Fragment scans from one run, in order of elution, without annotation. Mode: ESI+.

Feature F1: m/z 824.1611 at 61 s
132.1012:6 203.1375:24 204.1405:3 622.0312:100 623.0349:16 624.0295:2

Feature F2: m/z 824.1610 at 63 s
132.1011:7 157.1322:3 203.1383:30 204.1420:4 622.0297:100 623.0294:12 624.0393:2

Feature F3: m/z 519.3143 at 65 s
84.0413:4 86.0979:5 87.0537:4 101.0696:6 132.1016:18 196.1410:5 197.1287:55 198.1237:4 225.1263:4 242.1490:100 243.1316:47 244.1433:7 257.1218:7 260.1572:21

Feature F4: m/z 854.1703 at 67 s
132.1031:7 137.0451:3 187.0857:2 187.1438:7 215.1375:14 216.1474:2 233.0476:2 233.1495:100 234.1541:12 601.2691:2 622.0312:25 623.0381:3 625.0852:2

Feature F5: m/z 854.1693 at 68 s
132.1025:10 187.1433:12 215.1404:7 233.1483:100 234.1510:9 235.1485:3 622.0309:25 623.0098:2

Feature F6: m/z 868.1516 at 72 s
132.1004:9 187.1044:5 201.1248:25 212.0929:9 229.1140:4 230.1220:10 246.1472:4 247.1279:45 248.1378:4 269.1161:4 621.9448:6 622.0229:100 623.0295:14 624.0581:5

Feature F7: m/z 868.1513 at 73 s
187.1085:4 201.1240:17 212.0901:17 229.1143:16 242.1023:4 245.0401:4 247.1302:31 248.1331:4 621.9049:5 622.0238:100 623.0338:16 624.0245:8

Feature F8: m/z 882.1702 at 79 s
102.0521:5 132.0818:2 132.1030:9 197.1260:16 198.1339:4 243.0845:3 243.1335:100 244.1357:20 245.1322:3 261.1455:28 262.1436:2 318.1157:2

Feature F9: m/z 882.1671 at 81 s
132.1053:8 197.1280:8 198.1335:5 225.1239:8 243.1334:100 244.1393:14 261.1438:21 262.1508:4 505.0838:4 646.0341:3 785.2289:3

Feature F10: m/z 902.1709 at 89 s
136.0741:6 182.0795:9 258.1170:6 280.1385:6 281.1492:100 282.1533:17 283.1540:9 524.3096:6 570.2109:5 606.3652:5 622.0020:14 622.0361:9 703.3444:6 823.2006:5

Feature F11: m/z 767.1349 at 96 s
86.0993:5 146.1188:15 203.1434:3 325.1013:3 361.1463:3 403.0759:3 429.1228:3 466.2086:3 515.2546:3 521.2773:3 621.9508:4 622.0277:100 623.0261:16

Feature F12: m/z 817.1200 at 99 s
127.0387:3 136.0748:25 137.0578:10 138.0889:3 147.0430:6 179.0709:38 180.0744:16 196.0970:65 197.0948:6 381.0826:4 515.2148:3 517.1888:3 622.0312:100 623.0251:25

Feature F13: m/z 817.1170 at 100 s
136.0744:26 137.0593:12 147.0457:3 148.0418:4 179.0715:34 180.0761:10 191.0298:3 196.0976:51 197.0999:12 621.8489:3 622.0285:100 622.0917:5 622.9930:4 623.0368:11

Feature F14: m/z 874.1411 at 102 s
166.0881:19 207.1119:8 230.0665:3 235.1100:8 253.1174:100 254.1214:12 491.1861:3 621.9150:5 622.0296:40 622.8635:3 623.0294:12

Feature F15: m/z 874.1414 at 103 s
120.0631:3 120.0811:10 166.0457:4 166.0834:53 168.0966:3 207.1104:9 208.1158:5 235.1043:15 253.1169:100 254.1198:13 257.1237:4 622.0267:66 623.0264:7 701.2531:4

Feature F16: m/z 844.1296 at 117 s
117.1004:3 161.0220:3 166.0836:11 167.0877:3 223.1041:5 562.1028:3 622.0275:100 622.9894:3 623.0331:18

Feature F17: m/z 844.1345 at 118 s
166.0866:6 167.0876:4 177.0990:8 223.0866:5 223.1113:4 354.9856:3 435.1886:4 621.9579:11 622.0320:100 623.0397:16

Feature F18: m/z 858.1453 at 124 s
120.0821:5 164.0754:11 166.0469:4 166.0849:46 167.0879:4 187.1061:4 191.1112:4 235.1063:13 237.1221:43 238.1286:7 621.8769:3 622.0274:100 623.0339:14 626.7010:3

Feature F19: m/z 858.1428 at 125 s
120.0838:8 164.0762:4 166.0854:39 167.0895:5 191.1171:5 219.1078:2 235.1151:5 237.1232:44 238.1273:5 621.8904:2 621.9388:4 622.0284:100 623.0256:8 624.0446:3

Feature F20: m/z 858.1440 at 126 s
120.0837:3 121.0847:3 166.0862:31 167.0890:4 191.1161:7 235.1038:3 237.1225:46 238.1253:7 622.0284:100 622.9749:3 623.0349:10 624.0368:3

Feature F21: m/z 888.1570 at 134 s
166.0897:21 203.1219:2 221.1270:12 222.1295:3 249.1219:7 267.0887:5 267.1335:100 268.1357:14 622.0304:6 623.0164:2 688.2488:2

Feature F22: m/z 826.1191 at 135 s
188.0703:46 189.0726:6 205.0967:22 206.0993:3 622.0276:100 623.0312:9 624.0287:2

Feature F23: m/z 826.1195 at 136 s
146.0620:5 188.0702:61 189.0728:7 205.0966:27 206.0998:4 622.0299:100 623.0330:12 624.0314:2

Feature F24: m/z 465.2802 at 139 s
101.0718:14 110.0728:19 136.0768:11 140.0778:9 156.0773:100 164.1139:9 167.0850:9 170.0569:8 183.1497:77 187.0730:10 188.0717:19 195.0716:9 211.1413:43 255.1443:21

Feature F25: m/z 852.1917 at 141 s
116.0700:5 132.1021:5 185.1615:3 213.1559:2 229.1526:20 230.1532:3 231.1304:2 231.1700:100 232.1719:12 622.0277:59 623.0327:5

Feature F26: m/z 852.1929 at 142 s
116.0703:2 132.1003:4 185.1673:2 229.1536:20 230.1571:4 231.1696:100 232.1727:11 233.1766:2 622.0299:36 623.0293:5

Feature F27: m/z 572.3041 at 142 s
131.1179:16 171.1144:16 181.0977:25 199.1082:11 203.1049:21 209.0924:11 212.1058:11 225.1266:15 242.1485:100 257.1174:17 313.1517:18 331.1634:14 353.1797:10 370.2095:19

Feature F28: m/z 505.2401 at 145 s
120.0793:38 129.0992:19 147.0751:22 185.0551:21 202.0797:33 217.1317:100 226.0797:22 227.0735:16 244.0907:71 245.0919:15 245.1264:43 261.1198:26 262.1139:19 360.1570:16

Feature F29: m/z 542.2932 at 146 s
110.0725:15 129.1003:12 143.0833:15 143.1170:45 169.1316:12 171.1135:57 187.1068:100 199.1107:13 212.1003:11 227.1019:35 228.1334:14 258.1449:14 267.1044:13 311.1674:20

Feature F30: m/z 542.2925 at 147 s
141.0983:11 143.1144:17 158.0910:12 171.1139:31 172.1146:10 186.0855:15 187.1068:100 188.1103:9 197.0914:9 225.0901:9 242.1491:21 284.1258:12 285.1539:9 311.1672:12

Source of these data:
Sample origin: Mus musculus
Instrument: maXis
Preparation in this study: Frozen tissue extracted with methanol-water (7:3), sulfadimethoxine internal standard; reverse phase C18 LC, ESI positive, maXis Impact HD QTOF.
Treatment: gavage of Taurocholic acid
Background: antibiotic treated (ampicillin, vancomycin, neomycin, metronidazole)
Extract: methanol-water (7:3)
Method: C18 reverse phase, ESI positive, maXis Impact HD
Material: stomach
Health: healthy
Data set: Antibiotic Mice All Tissue
Repository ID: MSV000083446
